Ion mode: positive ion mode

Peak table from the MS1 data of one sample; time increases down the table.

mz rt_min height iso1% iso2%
111.025 3.06 2.1e1 - -
130.013 3.06 6.1e0 - -
102.098 3.07 2.2e1 - -
102.019 3.07 4.1e0 - -
128.958 3.09 3.0e1 - -
115.972 3.09 1.3e1 - -
145.935 3.09 1.1e1 - -
231.178 3.09 3.4e1 - -
186.966 3.10 2.1e1 - -
185.989 3.10 1.9e1 - -
159.970 3.10 8.1e0 - -
116.070 3.10 7.3e0 - -
229.161 3.12 3.0e1 - -
115.964 3.14 9.1e0 - -
130.972 3.15 3.5e1 - -
100.510 3.15 1.2e1 - -
117.949 3.15 6.7e0 - -
107.076 3.15 6.1e0 - -
229.156 3.16 2.2e1 - -
114.971 3.18 1.1e1 - -
700.159 3.18 4.1e0 - -
101.058 3.18 4.1e0 - -
110.025 3.20 7.1e0 - -
111.987 3.24 1.4e1 - -
115.973 3.24 1.1e1 - -
307.175 3.25 2.9e1 - -
128.961 3.25 2.6e1 - -
112.960 3.25 8.9e0 - -
139.966 3.26 1.3e1 - -
201.019 3.26 1.2e1 - -
137.995 3.26 4.1e0 - -
102.095 3.28 2.3e1 - -
143.960 3.29 7.2e0 - -
338.099 3.30 2.7e1 - -
100.023 3.30 3.0e0 - -
128.957 3.31 3.6e1 - -
295.129 3.31 1.6e1 - -
201.013 3.31 1.8e1 - -
169.055 3.32 8.1e0 - -
145.931 3.32 8.1e0 - -
